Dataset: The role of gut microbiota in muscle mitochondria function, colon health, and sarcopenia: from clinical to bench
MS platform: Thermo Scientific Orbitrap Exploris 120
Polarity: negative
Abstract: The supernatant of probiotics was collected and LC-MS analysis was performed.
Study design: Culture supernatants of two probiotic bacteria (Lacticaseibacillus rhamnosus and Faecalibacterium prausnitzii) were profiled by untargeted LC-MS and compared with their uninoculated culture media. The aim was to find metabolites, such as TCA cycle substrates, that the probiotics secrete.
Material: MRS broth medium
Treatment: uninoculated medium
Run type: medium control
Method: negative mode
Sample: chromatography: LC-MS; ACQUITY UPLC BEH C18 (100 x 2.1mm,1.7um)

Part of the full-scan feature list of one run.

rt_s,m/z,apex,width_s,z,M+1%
155,241.1,5.6e6,4,1,25
155,466.2,5.1e6,3,1,18
155,272.2,5.0e6,3,1,10
155,421.2,4.7e6,3,1,15
155,357.2,3.1e6,6,1,17
155,452.2,3.0e6,3,1,20
155,480.2,2.3e6,4,1,20
155,387.2,2.2e6,6,1,17
155,298.1,2.1e6,4,-,-
155,579.4,1.9e6,3,-,-
155,300.1,1.9e6,5,-,-
155,215.0,1.3e7,6,1,7
155,255.1,3.5e6,11,1,10
155,431.2,2.6e6,4,1,19
156,187.1,3.3e7,8,1,14
156,113.0,8.7e6,11,-,-
156,101.0,7.1e6,7,1,5
156,302.2,6.8e6,5,1,16
157,164.1,3.2e8,5,1,9
157,89.0,3.0e7,13,1,4
157,143.0,4.9e6,11,-,-
157,163.1,3.1e6,5,-,-
157,87.0,2.2e6,12,-,-
157,344.1,1.3e8,3,1,16
157,179.1,7.2e7,6,-,-
157,147.0,2.4e7,4,1,11
157,291.1,1.1e7,4,1,15
157,161.0,8.2e6,10,-,-
157,471.2,5.2e6,3,1,19
157,342.2,2.9e6,5,-,-
157,351.1,2.4e6,3,-,-
158,101.0,6.0e6,5,-,-
159,217.1,1.3e8,5,-,-
159,201.1,3.9e7,3,1,10
159,381.2,2.1e7,3,1,17
159,397.2,1.9e7,4,1,18
159,173.1,1.3e7,3,-,-
159,488.3,8.2e6,3,1,24
159,203.1,6.0e7,3,1,12
159,383.1,1.4e7,4,1,18
159,769.3,5.8e6,3,-,-
160,310.2,2.8e7,3,1,14
160,282.1,1.7e7,3,1,10
160,393.2,1.0e7,3,1,19
160,494.3,7.6e6,4,1,23
160,281.1,3.3e6,3,-,-
160,637.4,2.3e6,3,1,41
160,565.2,2.0e6,3,1,38
161,130.1,2.5e8,3,1,7
161,221.1,3.3e7,3,1,11
161,213.1,1.7e7,3,1,12
161,401.2,9.8e6,3,-,-
161,176.1,7.8e6,6,-,-
161,298.1,3.1e6,5,-,-
161,332.2,2.4e6,4,-,-
161,133.1,2.2e6,5,-,-
161,252.1,1.9e6,7,-,-
162,328.1,1.6e7,3,1,26
162,225.1,9.2e6,3,1,12
162,405.2,2.2e6,5,-,-
163,160.1,5.9e6,5,-,-
163,307.1,2.3e6,4,1,13
164,119.0,2.9e7,5,1,4
166,377.2,3.1e6,3,1,17
166,272.2,2.5e6,5,1,13
167,130.1,2.2e8,3,1,6
167,217.1,4.6e7,3,-,-
167,218.1,4.2e7,3,1,9
167,227.1,1.7e7,3,1,12
167,310.2,1.0e7,3,1,13
167,193.0,9.2e6,7,1,8
167,144.0,3.7e6,4,-,-
167,397.2,3.4e6,3,-,-
167,173.1,3.2e6,3,-,-
167,389.2,3.0e6,3,1,18
167,407.2,2.3e6,3,1,17
167,88.0,2.1e6,5,-,-
167,126.0,2.0e6,4,1,4
167,277.1,2.3e6,4,-,-
168,211.1,9.5e6,4,1,12
168,146.0,9.1e6,6,-,-
168,528.3,3.8e6,5,1,30
171,328.2,5.0e6,4,-,-
171,650.4,3.1e6,4,1,34
171,305.0,4.4e6,4,1,10
171,200.1,2.1e6,6,-,-
173,102.0,2.4e6,10,-,-
174,425.2,8.0e6,3,1,20
174,475.2,3.2e6,3,1,23
174,176.1,2.7e6,4,-,-
175,187.1,1.4e8,3,1,9
175,173.1,6.1e7,3,1,7
175,353.2,3.1e7,3,1,14
175,318.2,1.1e7,7,1,13
175,170.0,8.3e6,9,1,9
175,227.1,5.1e6,9,-,-
175,201.1,4.7e6,3,-,-
175,267.1,2.1e6,3,-,-
175,341.1,2.0e6,3,-,-
175,367.1,5.1e7,5,1,16
